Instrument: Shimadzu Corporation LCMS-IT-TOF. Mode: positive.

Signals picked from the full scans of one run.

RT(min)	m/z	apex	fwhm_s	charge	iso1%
9.36	330.115	6.5e5	4	-	-
9.38	539.121	3.7e6	5	-	-
9.38	541.124	3.3e5	6	-	-
9.38	371.081	1.6e5	5	-	-
9.40	351.012	4.3e5	7	-	-
9.40	325.093	1.8e5	4	-	-
9.41	385.188	1.5e7	4	1	24
9.41	385.645	3.4e5	4	-	-
9.43	277.129	2.7e5	4	-	-
9.45	407.099	6.7e6	4	1	19
9.45	349.001	1.3e6	16	1	20
9.45	401.176	1.4e5	6	-	-
9.46	445.076	7.7e5	4	-	-
9.48	387.201	2.2e6	4	-	-
9.48	317.196	1.8e5	8	-	-
9.50	269.041	3.6e5	7	-	-
9.50	413.046	2.1e5	4	-	-
9.51	491.194	3.0e6	3	-	-
9.51	245.091	1.7e6	4	1	26
9.51	363.164	1.1e6	8	1	22
9.51	201.112	1.4e5	5	-	-
9.53	450.166	6.6e6	4	-	-
9.55	409.142	2.7e7	5	1	40
9.55	204.065	1.4e7	5	1	11
9.55	160.076	9.2e5	5	-	-
9.55	409.889	7.5e5	3	-	-
9.55	409.378	6.1e5	5	-	-
9.55	318.054	3.4e5	7	-	-
9.55	204.329	1.7e5	5	-	-
9.56	291.091	1.9e6	5	1	12
9.56	448.149	1.7e6	4	-	-
9.56	243.076	1.7e6	4	-	-
9.56	431.120	1.5e6	6	1	23
9.56	333.007	5.7e5	7	-	-
9.56	470.129	3.2e5	3	-	-
9.56	250.072	2.9e5	4	-	-
9.56	204.398	2.6e5	5	-	-
9.58	393.064	6.3e6	5	1	20
9.58	336.146	4.7e5	5	1	30
9.58	318.058	2.3e5	9	-	-
9.63	245.138	3.4e5	6	-	-
9.63	433.117	2.8e5	8	-	-
9.66	242.140	2.9e5	6	-	-
9.71	447.092	1.6e6	4	1	24
9.73	515.085	8.3e5	7	1	21
9.75	333.008	1.9e7	11	1	24
9.75	334.007	4.6e6	5	-	-
9.75	253.050	3.9e6	9	-	-
9.75	333.431	6.6e5	9	-	-
9.75	333.219	4.7e5	8	-	-
9.75	333.345	4.5e5	10	3	95
9.75	689.001	2.9e5	6	-	-
9.76	295.129	7.6e5	4	-	-
9.76	380.171	3.0e5	11	-	-
9.78	383.166	4.0e5	8	-	-
9.80	254.054	6.1e5	9	1	8
9.81	417.121	1.8e7	5	1	24
9.81	337.035	7.9e5	12	1	14
9.81	485.104	3.1e5	4	-	-
9.83	632.235	2.3e5	3	-	-
9.83	349.003	2.0e5	7	-	-
9.85	591.173	2.3e5	3	-	-
9.88	447.093	9.8e5	4	-	-
9.88	214.107	5.3e5	5	-	-
9.90	329.100	8.1e5	3	-	-
9.90	323.996	2.1e5	6	-	-
9.91	290.999	1.5e6	9	1	6
9.91	593.149	5.0e5	9	1	39
9.91	439.097	1.4e5	8	-	-
9.93	433.112	1.6e6	4	-	-
9.93	417.880	8.5e5	5	-	-
9.93	395.081	4.2e5	7	-	-
9.95	418.122	1.0e7	5	1	18
9.95	835.243	3.2e6	4	-	-
9.95	553.102	1.5e6	6	-	-
9.95	417.363	6.2e5	5	-	-
9.95	857.224	4.4e5	4	-	-
9.95	497.075	2.1e5	8	-	-
9.95	363.458	1.5e5	7	-	-
9.96	417.118	2.2e7	6	-	-
9.96	363.016	6.2e6	7	1	20
9.96	417.596	7.8e5	6	-	-
9.96	283.059	6.7e5	8	1	22
9.96	268.037	3.6e5	9	1	10
9.98	187.096	3.2e5	5	-	-
9.98	497.084	1.8e5	7	-	-
10.00	486.169	4.0e5	4	-	-
10.01	345.120	4.0e5	3	-	-
10.08	385.186	5.3e6	5	-	-
10.08	453.167	1.6e5	7	-	-
10.11	432.219	2.7e5	3	-	-
10.13	248.959	4.8e5	9	-	-
10.13	320.117	2.6e5	5	-	-
10.13	399.133	1.8e5	9	-	-
10.15	287.056	6.3e5	5	-	-
10.15	348.999	5.8e5	8	-	-
10.15	380.175	2.2e5	6	-	-
10.16	515.086	2.8e5	7	1	18
10.18	186.111	1.0e6	4	-	-
10.20	329.098	6.9e5	4	-	-
